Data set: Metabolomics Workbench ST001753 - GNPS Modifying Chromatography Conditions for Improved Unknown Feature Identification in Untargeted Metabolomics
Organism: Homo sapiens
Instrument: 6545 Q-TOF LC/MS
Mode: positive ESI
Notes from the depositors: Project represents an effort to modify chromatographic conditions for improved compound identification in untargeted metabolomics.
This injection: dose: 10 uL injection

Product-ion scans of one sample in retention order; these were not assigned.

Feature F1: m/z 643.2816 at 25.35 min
m/z	Abundance [%]
643.281	100
463.219	15
283.015	14
625.252	8
101.059	8
203.053	7
233.107	7
265.008	6
253.100	6
111.081	5

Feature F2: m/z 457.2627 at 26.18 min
m/z	Abundance [%]
185.100	100
181.048	88
179.066	76
439.230	66
195.098	66
310.110	47
325.166	45
139.019	37
59.060	32
413.296	32

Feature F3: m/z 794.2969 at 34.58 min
m/z	Abundance [%]
537.196	100
794.293	88
280.090	47
104.107	34
537.005	8
272.117	7
538.203	5
361.207	4
703.098	3
643.902	3

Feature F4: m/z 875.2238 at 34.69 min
m/z	Abundance [%]
875.222	100
104.107	30
280.090	8
258.104	6
618.119	6
831.574	6
841.050	4
428.410	4
221.018	4
547.379	4

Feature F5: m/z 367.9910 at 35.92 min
m/z	Abundance [%]
207.990	100
220.998	84
45.044	68
264.987	59
279.001	51
280.009	35
164.944	33
222.947	33
236.970	31
324.003	29

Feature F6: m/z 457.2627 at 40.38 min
m/z	Abundance [%]
45.046	100
251.130	38
345.991	30
100.111	23
172.133	16
407.044	14
59.058	13
403.214	12
97.100	11
389.963	7

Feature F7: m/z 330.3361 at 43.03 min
m/z	Abundance [%]
330.334	100
136.076	15
108.042	13
207.126	12
311.177	11
45.044	11
237.084	11
80.021	10
193.084	9
149.098	8

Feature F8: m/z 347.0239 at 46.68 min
m/z	Abundance [%]
113.106	100
303.026	48
187.054	37
215.039	34
186.006	25
285.019	24
197.038	22
157.042	20
162.019	19
200.019	17

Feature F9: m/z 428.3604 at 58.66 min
m/z	Abundance [%]
59.060	100
45.044	66
384.037	26
109.099	21
212.078	18
161.096	15
225.197	8
130.155	7
283.112	6
395.288	5

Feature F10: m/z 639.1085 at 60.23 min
m/z	Abundance [%]
293.096	100
347.018	68
294.102	18
160.061	18
167.082	17
409.207	17
73.075	13
45.045	11
111.082	10
171.085	10

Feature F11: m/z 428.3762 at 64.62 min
m/z	Abundance [%]
45.045	100
99.046	63
95.047	60
210.081	55
130.048	55
337.967	42
182.902	40
371.164	37
166.092	21
341.013	17

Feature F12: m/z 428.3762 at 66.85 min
m/z	Abundance [%]
165.090	100
282.905	57
223.126	30
157.079	29
45.053	28
352.824	19
100.110	18
283.270	11
59.049	11
379.463	5

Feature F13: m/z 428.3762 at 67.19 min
m/z	Abundance [%]
135.115	100
137.096	98
367.242	75
105.070	75
73.064	71
127.142	45
181.101	39
375.315	39
410.076	21
410.818	6

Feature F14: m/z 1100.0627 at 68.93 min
m/z	Abundance [%]
1088.315	100
1094.810	53
1091.362	50
911.829	38
1082.659	32
953.630	29
586.277	28
1008.333	24
1096.191	20
1050.517	15

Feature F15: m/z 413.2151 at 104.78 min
m/z	Abundance [%]
413.213	100
179.067	85
45.045	83
296.112	81
209.077	68
81.035	61
209.093	58
150.133	38
281.125	33
123.040	24

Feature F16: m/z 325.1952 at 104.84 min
m/z	Abundance [%]
237.107	100
57.069	98
173.090	95
105.034	88
101.058	85
155.067	77
127.110	71
268.151	71
167.134	69
202.079	67

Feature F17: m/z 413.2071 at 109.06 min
m/z	Abundance [%]
59.060	100
413.212	62
46.043	33
177.163	15
107.083	12
369.316	11
58.035	10
321.164	9
133.080	9
283.945	7
